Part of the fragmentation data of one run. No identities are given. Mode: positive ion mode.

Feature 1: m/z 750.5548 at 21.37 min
{"peakList": {"184.035": 1.000, "185.041": 0.198, "186.067": 0.030, "625.577": 0.148, "626.570": 0.119, "651.579": 0.056, "652.674": 0.024, "663.551": 0.037}}

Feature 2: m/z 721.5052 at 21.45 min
{"peakList": {"184.024": 0.209, "578.729": 0.174, "579.605": 0.173, "580.628": 1.000, "591.297": 0.125, "596.552": 0.163, "623.602": 0.134, "661.503": 0.241, "663.552": 0.138, "704.867": 0.106}}

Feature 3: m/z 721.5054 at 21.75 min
{"peakList": {"184.039": 1.000, "185.104": 0.049, "477.386": 0.030, "506.548": 0.106, "580.648": 0.084, "591.375": 0.025, "597.640": 0.023, "661.658": 0.039, "702.653": 0.023, "703.699": 0.069}}

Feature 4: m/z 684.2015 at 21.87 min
{"peakList": {"149.045": 0.573, "221.085": 0.701, "225.043": 0.498, "341.018": 0.997, "342.018": 0.879, "355.071": 0.731, "356.071": 0.682, "359.029": 1.000, "360.029": 0.859, "430.090": 0.501}}

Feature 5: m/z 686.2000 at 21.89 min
{"peakList": {"149.045": 0.679, "221.084": 0.769, "341.018": 0.924, "342.018": 0.533, "343.016": 0.960, "355.070": 0.755, "357.068": 0.750, "359.029": 0.960, "360.029": 0.526, "361.026": 1.000}}

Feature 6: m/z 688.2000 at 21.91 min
{"peakList": {"149.045": 0.542, "221.084": 0.463, "341.017": 0.375, "342.019": 0.388, "343.016": 0.965, "344.016": 0.425, "357.068": 0.805, "360.029": 0.431, "361.026": 1.000, "362.027": 0.490}}

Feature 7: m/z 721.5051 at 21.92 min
{"peakList": {"123.041": 0.060, "146.982": 0.047, "184.073": 1.000, "185.077": 0.140, "207.131": 0.047, "222.280": 0.047, "237.108": 0.046, "252.168": 0.044, "345.210": 0.057, "580.539": 0.056}}

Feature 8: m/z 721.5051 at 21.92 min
{"peakList": {"183.997": 0.902, "506.399": 0.250, "575.551": 0.260, "580.623": 0.797, "591.380": 0.523, "623.549": 0.237, "661.486": 0.827, "663.587": 0.993, "702.673": 0.353, "703.592": 1.000}}

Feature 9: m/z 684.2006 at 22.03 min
{"peakList": {"149.045": 0.331, "221.084": 0.453, "225.043": 0.332, "239.095": 0.187, "285.010": 0.263, "341.018": 1.000, "355.070": 0.659, "359.029": 0.935, "400.985": 0.171, "429.088": 0.298}}

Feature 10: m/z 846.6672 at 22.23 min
{"peakList": {"105.021": 0.058, "144.017": 0.052, "184.073": 1.000, "199.946": 0.055, "364.211": 0.052, "504.346": 0.093, "506.357": 0.061, "663.591": 0.159, "705.578": 0.107, "763.495": 0.061}}

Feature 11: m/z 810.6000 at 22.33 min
{"peakList": {"146.982": 0.749, "184.073": 0.062, "467.254": 0.045, "605.551": 0.411, "627.532": 1.000, "751.525": 0.645, "810.599": 0.400}}

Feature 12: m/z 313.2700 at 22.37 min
{"peakList": {"81.051": 0.285, "83.103": 0.249, "95.114": 0.352, "109.110": 0.289, "123.125": 0.265, "137.153": 0.202, "221.218": 0.133, "239.229": 0.723, "257.251": 1.000, "295.243": 0.103}}

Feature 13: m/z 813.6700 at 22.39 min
{"peakList": {"184.061": 1.000, "185.050": 0.198, "186.028": 0.033, "629.630": 0.033, "752.576": 0.037, "753.594": 0.265, "754.650": 0.074, "794.710": 0.129, "795.738": 0.125}}

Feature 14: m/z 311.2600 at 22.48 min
{"peakList": {"95.107": 0.127, "97.089": 0.142, "111.090": 0.139, "121.104": 0.264, "123.077": 0.164, "135.122": 0.216, "137.126": 0.118, "149.183": 0.110, "219.204": 0.858, "237.230": 1.000}}

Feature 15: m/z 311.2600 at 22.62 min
{"peakList": {"81.097": 0.123, "95.123": 0.115, "111.142": 0.139, "121.140": 0.246, "123.100": 0.144, "135.127": 0.197, "137.165": 0.135, "219.250": 0.813, "237.252": 1.000, "293.195": 0.121}}

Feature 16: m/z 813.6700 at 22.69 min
{"peakList": {"184.029": 1.000, "185.021": 0.156, "186.043": 0.022, "753.608": 0.065, "794.679": 0.155, "795.706": 0.091}}

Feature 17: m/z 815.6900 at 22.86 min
{"peakList": {"125.000": 0.045, "184.073": 1.000, "185.077": 0.180, "186.078": 0.046, "797.579": 0.027}}

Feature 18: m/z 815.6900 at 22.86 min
{"peakList": {"184.042": 1.000, "185.075": 0.233, "186.064": 0.078, "755.803": 0.037, "796.737": 0.046, "797.790": 0.140}}

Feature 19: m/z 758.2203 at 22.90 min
{"peakList": {"149.045": 0.718, "221.084": 0.509, "225.043": 0.349, "281.051": 1.000, "299.062": 0.915, "341.018": 0.705, "344.977": 0.220, "355.070": 0.505, "359.029": 0.688, "415.037": 0.636}}

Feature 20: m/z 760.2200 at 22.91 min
{"peakList": {"149.045": 0.905, "184.073": 1.000, "221.085": 0.519, "281.051": 0.797, "282.052": 0.344, "283.048": 0.343, "299.062": 0.746, "341.018": 0.526, "343.016": 0.338, "359.029": 0.485}}

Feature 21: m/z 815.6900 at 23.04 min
{"peakList": {"184.080": 1.000, "185.052": 0.246, "186.067": 0.092, "796.763": 0.044, "797.757": 0.145}}

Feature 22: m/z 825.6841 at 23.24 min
{"peakList": {"184.080": 1.000, "641.709": 0.035, "684.689": 0.115, "764.887": 0.075, "765.747": 0.830, "766.696": 0.522, "796.435": 0.020, "807.743": 0.196}}

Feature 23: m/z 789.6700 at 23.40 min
{"peakList": {"184.050": 1.000, "185.037": 0.167, "186.056": 0.023, "770.716": 0.178, "771.768": 0.069}}

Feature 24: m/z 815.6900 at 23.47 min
{"peakList": {"184.021": 1.000, "185.058": 0.252, "186.050": 0.081, "796.976": 0.026, "797.792": 0.262}}

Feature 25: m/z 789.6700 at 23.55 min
{"peakList": {"184.073": 1.000, "185.014": 0.190, "186.089": 0.033, "770.693": 0.126, "771.705": 0.109}}

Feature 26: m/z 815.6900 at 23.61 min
{"peakList": {"184.036": 1.000, "185.040": 0.205, "186.029": 0.059, "796.876": 0.041, "797.770": 0.241}}

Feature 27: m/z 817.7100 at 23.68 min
{"peakList": {"184.039": 1.000, "185.064": 0.236, "186.061": 0.073, "798.826": 0.029, "799.829": 0.107}}

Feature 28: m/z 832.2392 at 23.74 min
{"peakList": {"149.045": 0.161, "184.073": 1.000, "221.084": 0.209, "281.051": 0.194, "285.010": 0.127, "299.062": 0.169, "341.018": 0.111, "355.070": 0.457, "359.029": 0.105, "415.037": 0.104}}

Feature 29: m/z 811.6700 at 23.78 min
{"peakList": {"146.982": 0.125, "184.074": 0.054, "606.619": 0.030, "628.600": 0.651, "629.605": 0.087, "752.593": 1.000, "753.599": 0.135, "811.667": 0.253}}

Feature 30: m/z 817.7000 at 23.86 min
{"peakList": {"184.084": 1.000, "185.062": 0.281, "186.049": 0.100, "757.678": 0.020, "798.784": 0.020, "799.808": 0.130}}

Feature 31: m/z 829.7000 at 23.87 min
{"peakList": {"184.036": 1.000, "185.085": 0.226, "186.069": 0.088, "769.754": 0.089, "770.701": 0.126, "799.452": 0.217, "800.299": 0.063, "810.917": 0.026, "811.870": 0.302}}

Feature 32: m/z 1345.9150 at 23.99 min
{"peakList": {"521.472": 0.074, "547.627": 1.000, "768.646": 0.071, "796.560": 0.117, "797.484": 0.248, "799.365": 0.092, "823.556": 0.215, "836.281": 0.100, "1091.615": 0.079, "1327.171": 0.087}}

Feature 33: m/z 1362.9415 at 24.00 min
{"peakList": {"569.970": 0.676, "817.688": 0.416, "821.663": 0.817, "825.082": 0.313, "836.846": 0.303, "847.692": 0.298, "865.829": 0.273, "984.937": 0.348, "1298.835": 0.271, "1302.791": 1.000}}

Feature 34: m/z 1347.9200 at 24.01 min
{"peakList": {"547.682": 0.807, "548.678": 0.888, "826.297": 1.000, "841.848": 0.825, "1206.963": 0.809, "1284.878": 0.906, "1288.195": 0.656, "1303.119": 0.793, "1329.095": 0.681, "1330.214": 0.863}}

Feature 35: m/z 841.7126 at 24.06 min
{"peakList": {"184.049": 1.000, "587.204": 0.038, "656.839": 0.026, "780.714": 0.022, "781.756": 0.129, "782.720": 0.118, "811.604": 0.029, "812.488": 0.033, "823.822": 0.190}}

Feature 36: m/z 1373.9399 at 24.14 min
{"peakList": {"547.553": 0.512, "548.443": 0.740, "574.779": 1.000, "825.490": 0.714, "837.423": 0.679, "847.548": 0.470, "1139.915": 0.617, "1288.983": 0.513, "1355.217": 0.517, "1356.267": 0.539}}

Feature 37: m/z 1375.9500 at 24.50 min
{"peakList": {"547.589": 0.762, "576.644": 0.853, "577.593": 1.000, "813.586": 0.428, "837.661": 0.601, "1129.994": 0.426, "1330.188": 0.425, "1332.306": 0.472, "1357.070": 0.447, "1357.985": 0.899}}

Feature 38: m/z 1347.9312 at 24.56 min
{"peakList": {"501.595": 0.286, "523.490": 0.339, "550.333": 0.321, "653.675": 0.341, "965.124": 0.351, "1287.623": 0.356, "1288.927": 0.342, "1290.172": 0.681, "1302.985": 0.351, "1330.013": 1.000}}

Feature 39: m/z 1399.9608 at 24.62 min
{"peakList": {"573.488": 0.319, "575.516": 0.459, "576.593": 0.355, "822.521": 0.617, "823.551": 0.704, "824.529": 0.498, "849.729": 0.313, "850.631": 0.716, "851.657": 1.000, "852.484": 0.640}}

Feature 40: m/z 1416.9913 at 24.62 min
{"peakList": {"565.129": 0.302, "575.548": 0.277, "819.341": 0.373, "821.573": 0.291, "824.620": 0.446, "843.603": 0.842, "847.550": 1.000, "871.525": 0.325, "1286.930": 0.354, "1396.117": 0.809}}

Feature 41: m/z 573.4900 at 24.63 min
{"peakList": {"135.076": 0.273, "149.138": 0.227, "219.192": 0.211, "237.247": 1.000, "245.216": 0.287, "263.245": 0.705, "311.276": 0.604, "319.283": 0.824, "337.288": 0.202, "499.526": 0.276}}

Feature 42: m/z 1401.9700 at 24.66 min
{"peakList": {"565.196": 0.630, "575.599": 1.000, "576.526": 0.480, "808.441": 0.875, "825.609": 0.572, "827.601": 0.606, "836.493": 0.462, "849.401": 0.635, "854.851": 0.781, "1383.831": 0.568}}

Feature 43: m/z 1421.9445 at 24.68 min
{"peakList": {"547.570": 0.116, "573.592": 0.317, "575.582": 0.323, "601.642": 0.133, "821.586": 0.357, "829.541": 0.051, "831.556": 0.048, "847.596": 1.000, "849.600": 0.978, "875.624": 0.419}}

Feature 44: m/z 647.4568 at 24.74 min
{"peakList": {"147.117": 0.010, "189.164": 0.010, "347.178": 0.047, "385.230": 0.016, "403.241": 0.014, "441.293": 0.134, "442.296": 0.031, "591.397": 0.035, "592.401": 0.011, "647.459": 1.000}}

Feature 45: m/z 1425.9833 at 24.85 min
{"peakList": {"256.959": 0.106, "274.969": 1.000, "275.972": 0.113, "276.973": 0.064, "290.945": 0.184, "565.167": 0.154, "575.502": 0.386, "576.506": 0.409, "577.513": 0.101, "593.196": 0.078}}

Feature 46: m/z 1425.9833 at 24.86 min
{"peakList": {"565.126": 0.176, "575.530": 0.308, "576.544": 0.324, "577.512": 0.092, "819.443": 0.102, "833.484": 0.215, "847.462": 0.243, "849.526": 0.739, "850.550": 1.000, "851.525": 0.420}}

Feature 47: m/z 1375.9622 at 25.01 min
{"peakList": {"797.695": 0.411, "798.636": 0.496, "824.736": 0.576, "825.565": 0.376, "826.551": 0.411, "852.663": 0.508, "853.690": 0.323, "854.856": 0.425, "1357.264": 0.412, "1358.076": 1.000}}

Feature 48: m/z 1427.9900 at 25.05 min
{"peakList": {"575.562": 0.190, "576.586": 0.292, "577.578": 0.269, "578.654": 0.129, "849.592": 0.297, "850.607": 0.741, "851.604": 1.000, "852.573": 0.763, "853.619": 0.216, "878.690": 0.128}}

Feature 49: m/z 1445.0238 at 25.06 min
{"peakList": {"570.195": 0.267, "575.608": 0.295, "849.659": 0.490, "850.592": 0.422, "851.602": 1.000, "852.564": 0.743, "853.597": 0.342, "871.524": 0.645, "877.736": 0.294, "1424.263": 0.400}}

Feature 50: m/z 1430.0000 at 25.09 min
{"peakList": {"565.382": 0.404, "566.234": 0.482, "837.483": 0.502, "849.589": 0.447, "851.692": 0.488, "852.713": 0.862, "853.642": 1.000, "854.659": 0.393, "1411.147": 0.801, "1412.189": 0.605}}

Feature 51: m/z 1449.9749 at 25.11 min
{"peakList": {"573.521": 0.086, "575.526": 0.325, "601.548": 0.309, "603.571": 0.095, "831.506": 0.048, "847.521": 0.270, "849.483": 0.899, "857.529": 0.050, "875.530": 1.000, "877.534": 0.276}}

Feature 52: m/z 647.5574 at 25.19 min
{"peakList": {"147.117": 0.018, "189.163": 0.012, "291.115": 0.014, "341.306": 0.011, "347.178": 0.063, "385.229": 0.020, "403.241": 0.016, "441.292": 0.158, "591.399": 0.038, "647.553": 1.000}}

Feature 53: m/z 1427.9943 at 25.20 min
{"peakList": {"565.231": 0.662, "575.694": 0.612, "576.541": 0.723, "835.614": 0.551, "836.606": 1.000, "847.466": 0.689, "848.542": 0.616, "851.624": 0.785, "852.570": 0.869, "853.607": 0.769}}

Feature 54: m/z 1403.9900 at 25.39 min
{"peakList": {"578.778": 0.330, "579.677": 0.269, "824.650": 0.393, "825.656": 1.000, "826.715": 0.504, "851.633": 0.394, "852.715": 0.488, "853.735": 0.880, "854.632": 0.580, "1386.250": 0.355}}

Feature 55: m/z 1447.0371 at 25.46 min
{"peakList": {"575.608": 0.118, "577.560": 0.107, "845.587": 0.128, "853.573": 0.609, "855.565": 0.555, "871.582": 1.000, "872.615": 0.090, "873.585": 0.910, "881.768": 0.120, "899.641": 0.116}}

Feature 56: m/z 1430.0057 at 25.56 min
{"peakList": {"577.652": 0.504, "579.687": 0.340, "849.533": 0.628, "850.564": 0.659, "851.590": 0.998, "852.630": 1.000, "853.649": 0.975, "854.688": 0.562, "1411.333": 0.303, "1412.253": 0.399}}

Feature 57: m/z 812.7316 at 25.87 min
{"peakList": {"513.487": 0.066, "539.529": 0.584, "541.482": 1.000, "547.500": 0.036, "549.514": 0.169, "567.525": 0.040, "794.991": 0.021, "795.731": 0.066}}

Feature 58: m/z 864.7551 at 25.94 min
{"peakList": {"311.250": 0.113, "519.469": 1.000, "565.509": 0.772, "567.521": 0.155, "577.553": 0.266, "591.532": 0.862, "593.513": 0.430, "621.535": 0.169, "847.760": 0.497, "864.760": 0.104}}

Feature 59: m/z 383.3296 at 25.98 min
{"peakList": {"157.103": 0.144, "163.198": 0.113, "247.279": 0.103, "253.219": 0.115, "295.137": 0.114, "323.114": 0.172, "325.261": 0.072, "327.076": 0.289, "347.327": 0.086, "365.267": 1.000}}

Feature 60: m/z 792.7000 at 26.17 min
{"peakList": {"492.477": 0.105, "493.491": 0.121, "519.572": 0.383, "520.543": 1.000, "521.519": 0.701, "547.563": 0.241, "548.563": 0.690, "549.550": 0.561, "774.813": 0.188, "775.795": 0.309}}

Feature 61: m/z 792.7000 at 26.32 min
{"peakList": {"494.482": 0.191, "519.508": 0.404, "520.511": 1.000, "521.484": 0.905, "522.510": 0.308, "523.483": 0.238, "547.516": 0.292, "548.507": 0.515, "549.528": 0.539, "775.713": 0.353}}

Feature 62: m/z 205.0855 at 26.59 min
{"peakList": {"121.100": 0.163, "143.035": 0.164, "159.116": 0.280, "163.111": 0.283, "163.972": 0.155, "187.113": 0.151, "190.058": 0.164, "205.086": 1.000}}

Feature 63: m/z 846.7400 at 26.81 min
{"peakList": {"546.581": 0.143, "547.579": 0.317, "548.550": 0.607, "549.524": 0.532, "573.592": 0.202, "574.576": 0.671, "575.561": 0.756, "811.839": 0.134, "828.920": 0.128, "829.834": 1.000}}

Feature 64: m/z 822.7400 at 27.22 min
{"peakList": {"521.596": 0.157, "522.565": 0.448, "523.548": 0.403, "548.628": 0.435, "549.646": 0.740, "550.622": 0.962, "551.565": 1.000, "576.621": 0.300, "577.607": 0.356, "805.885": 0.375}}

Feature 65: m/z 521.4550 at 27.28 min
{"peakList": {"121.060": 0.139, "135.082": 0.154, "209.190": 0.156, "211.210": 0.356, "219.166": 0.159, "237.210": 0.557, "239.231": 0.139, "285.278": 0.454, "313.319": 0.136, "521.462": 1.000}}

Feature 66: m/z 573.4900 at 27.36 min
{"peakList": {"135.100": 0.146, "237.245": 0.353, "245.238": 0.331, "263.266": 0.374, "311.295": 1.000, "319.314": 0.540, "337.333": 0.420, "339.332": 0.182, "499.600": 0.335, "517.557": 0.302}}

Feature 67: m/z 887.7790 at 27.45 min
{"peakList": {"562.604": 0.166, "563.476": 0.168, "564.486": 0.190, "576.614": 0.226, "577.529": 0.248, "578.549": 0.191, "588.522": 0.186, "602.577": 0.182, "869.837": 0.178, "870.828": 1.000}}

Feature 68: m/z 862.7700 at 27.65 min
{"peakList": {"562.510": 0.478, "563.533": 0.694, "564.521": 0.550, "565.527": 0.573, "576.535": 0.665, "577.563": 0.701, "589.569": 0.467, "590.579": 0.679, "591.566": 0.809, "845.817": 1.000}}

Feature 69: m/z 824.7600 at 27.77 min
{"peakList": {"524.516": 0.308, "525.497": 0.314, "549.525": 0.240, "550.548": 0.910, "551.524": 1.000, "552.529": 0.292, "553.514": 0.357, "578.562": 0.208, "579.552": 0.306, "807.808": 0.136}}

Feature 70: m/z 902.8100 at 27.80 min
{"peakList": {"576.672": 0.197, "601.628": 0.341, "602.637": 1.000, "603.619": 0.919, "604.638": 0.609, "605.619": 0.405, "630.663": 0.182, "631.677": 0.152, "884.934": 0.306, "885.933": 0.945}}

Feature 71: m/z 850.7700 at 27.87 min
{"peakList": {"549.609": 0.188, "550.578": 0.563, "551.549": 0.641, "552.571": 0.210, "553.571": 0.176, "576.603": 0.502, "577.586": 0.821, "578.590": 0.874, "579.598": 1.000, "833.890": 0.221}}

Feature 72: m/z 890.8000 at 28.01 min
{"peakList": {"589.577": 0.340, "590.598": 0.969, "591.573": 1.000, "592.583": 0.197, "603.618": 0.255, "604.603": 0.521, "605.564": 0.461, "618.613": 0.206, "619.609": 0.227, "873.893": 0.691}}

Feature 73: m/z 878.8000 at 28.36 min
{"peakList": {"576.631": 0.134, "577.629": 0.426, "578.610": 1.000, "579.577": 0.970, "603.579": 0.104, "604.655": 0.417, "605.647": 0.511, "606.648": 0.218, "607.627": 0.242, "861.889": 0.222}}

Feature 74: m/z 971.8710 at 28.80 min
{"peakList": {"593.709": 0.074, "607.704": 0.087, "670.726": 0.073, "671.787": 0.108, "672.768": 0.070, "886.935": 0.105, "911.905": 0.357, "914.095": 0.060, "954.055": 0.091, "954.979": 1.000}}

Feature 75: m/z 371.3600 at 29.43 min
{"peakList": {"162.164": 0.462, "216.216": 0.453, "234.254": 0.496, "243.256": 0.432, "244.242": 1.000, "245.291": 0.470, "258.260": 0.681, "260.264": 0.596, "274.310": 0.485, "288.306": 0.490}}

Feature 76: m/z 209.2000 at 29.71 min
{"peakList": {"148.990": 1.000, "151.105": 0.023, "153.200": 0.026, "167.040": 0.516, "191.018": 0.854}}

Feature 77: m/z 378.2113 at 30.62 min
{"peakList": {"235.064": 0.253, "236.067": 0.365, "254.078": 0.110, "261.044": 0.416, "262.047": 0.750, "279.054": 0.645, "280.057": 1.000, "297.064": 0.130, "298.068": 0.133, "360.274": 0.127}}

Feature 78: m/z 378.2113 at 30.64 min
{"peakList": {"97.018": 0.219, "111.144": 0.191, "123.154": 0.183, "248.245": 0.215, "318.192": 0.556, "319.169": 0.198, "320.242": 0.204, "343.221": 0.196, "360.289": 1.000, "361.234": 0.735}}

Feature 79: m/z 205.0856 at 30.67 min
{"peakList": {"103.012": 0.170, "107.085": 0.178, "135.118": 0.227, "154.992": 0.128, "159.117": 0.397, "163.075": 0.136, "163.112": 0.221, "177.090": 0.215, "187.113": 0.249, "205.086": 1.000}}

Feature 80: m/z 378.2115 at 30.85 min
{"peakList": {"101.135": 0.190, "113.101": 0.189, "115.141": 0.229, "141.170": 0.159, "293.166": 0.257, "318.118": 0.448, "321.085": 0.171, "343.189": 0.114, "360.331": 1.000, "361.255": 0.396}}

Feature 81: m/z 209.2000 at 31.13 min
{"peakList": {"149.032": 1.000, "167.040": 0.500, "191.024": 0.838}}

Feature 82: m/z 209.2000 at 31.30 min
{"peakList": {"149.039": 1.000, "167.026": 0.611, "182.231": 0.098, "189.966": 0.026, "191.058": 0.826}}

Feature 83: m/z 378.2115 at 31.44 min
{"peakList": {"235.064": 0.196, "236.068": 0.338, "261.043": 0.356, "262.047": 0.784, "279.054": 0.658, "280.057": 1.000, "297.066": 0.099, "298.069": 0.125, "318.209": 0.094, "360.117": 0.129}}

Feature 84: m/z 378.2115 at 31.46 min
{"peakList": {"97.035": 0.184, "99.127": 0.230, "115.107": 0.291, "157.133": 0.215, "318.147": 0.383, "319.128": 0.239, "343.204": 0.260, "359.673": 0.233, "360.294": 1.000, "361.297": 0.535}}

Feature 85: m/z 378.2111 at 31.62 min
{"peakList": {"123.081": 0.105, "235.065": 0.198, "236.068": 0.310, "254.078": 0.148, "261.043": 0.418, "262.047": 0.737, "279.055": 0.663, "280.057": 1.000, "298.067": 0.188, "360.246": 0.094}}

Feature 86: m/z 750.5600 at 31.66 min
{"peakList": {"479.522": 0.157, "665.345": 0.420, "687.389": 0.172, "690.450": 0.618, "692.407": 0.342, "714.298": 0.200, "715.330": 0.158, "731.676": 0.197, "732.711": 1.000, "733.750": 0.242}}

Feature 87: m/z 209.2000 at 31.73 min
{"peakList": {"148.997": 1.000, "167.002": 0.504, "191.003": 0.885}}

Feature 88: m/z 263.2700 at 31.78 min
{"peakList": {"104.992": 0.373, "132.138": 1.000, "146.154": 0.022, "180.979": 0.027, "245.152": 0.028, "245.226": 0.041}}

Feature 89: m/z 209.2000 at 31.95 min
{"peakList": {"139.142": 0.025, "149.037": 1.000, "167.028": 0.532, "191.039": 0.812}}

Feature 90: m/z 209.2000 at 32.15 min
{"peakList": {"139.118": 0.037, "149.028": 1.000, "167.033": 0.443, "191.051": 0.815}}

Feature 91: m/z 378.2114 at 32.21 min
{"peakList": {"123.080": 0.083, "235.064": 0.161, "236.068": 0.274, "254.077": 0.076, "261.044": 0.298, "262.047": 0.638, "279.054": 0.602, "280.058": 1.000, "298.068": 0.160, "318.210": 0.080}}

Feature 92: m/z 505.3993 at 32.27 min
{"peakList": {"391.324": 0.125, "417.407": 0.282, "444.775": 0.138, "445.454": 0.414, "447.186": 0.358, "461.381": 0.240, "469.334": 0.145, "487.304": 1.000, "488.303": 0.424, "497.228": 0.195}}

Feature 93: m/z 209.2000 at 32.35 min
{"peakList": {"149.000": 1.000, "167.054": 0.573, "190.994": 0.879}}

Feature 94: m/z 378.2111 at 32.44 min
{"peakList": {"235.065": 0.196, "236.067": 0.217, "261.043": 0.391, "262.046": 0.510, "279.054": 0.487, "280.057": 1.000, "297.063": 0.089, "298.067": 0.138, "318.213": 0.096, "360.111": 0.097}}

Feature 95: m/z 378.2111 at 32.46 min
{"peakList": {"98.930": 0.260, "141.116": 0.149, "248.237": 0.229, "318.219": 0.280, "319.308": 0.156, "334.109": 0.189, "343.193": 0.182, "359.404": 0.219, "360.286": 1.000, "361.126": 0.613}}

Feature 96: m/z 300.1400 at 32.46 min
{"peakList": {"152.106": 0.130, "175.076": 0.105, "208.259": 0.182, "240.038": 0.850, "240.975": 0.337, "242.176": 0.145, "258.273": 0.151, "265.160": 0.289, "282.204": 0.554, "283.196": 1.000}}

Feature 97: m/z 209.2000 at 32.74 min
{"peakList": {"100.109": 0.021, "149.036": 1.000, "166.097": 0.020, "167.036": 0.509, "182.202": 0.073, "191.040": 0.936}}

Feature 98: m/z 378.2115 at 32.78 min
{"peakList": {"99.048": 0.248, "113.068": 0.188, "115.145": 0.168, "123.116": 0.149, "157.034": 0.156, "293.114": 0.212, "318.181": 0.293, "343.238": 0.211, "360.104": 1.000, "361.164": 0.514}}

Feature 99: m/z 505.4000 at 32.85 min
{"peakList": {"103.014": 0.587, "104.992": 0.807, "123.041": 1.000, "123.081": 0.844, "150.190": 0.582, "174.129": 0.628, "293.252": 0.585, "371.171": 0.723, "417.321": 0.818, "443.357": 0.628}}

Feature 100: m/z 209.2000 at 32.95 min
{"peakList": {"149.074": 1.000, "167.041": 0.474, "191.128": 0.858}}

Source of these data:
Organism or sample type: Homo sapiens
Instrument: LTQ Orbitrap Velos
Study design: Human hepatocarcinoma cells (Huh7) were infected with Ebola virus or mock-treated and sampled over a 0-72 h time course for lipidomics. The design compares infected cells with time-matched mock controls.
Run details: time: 72 h; method: lipidomics LC-MS/MS positive mode, LTQ Orbitrap Velos; material: hepatocarcinoma cell line cells; extract: chloroform/methanol lipid phase (MPLEx); treatment: mock infection (no virus)
Study: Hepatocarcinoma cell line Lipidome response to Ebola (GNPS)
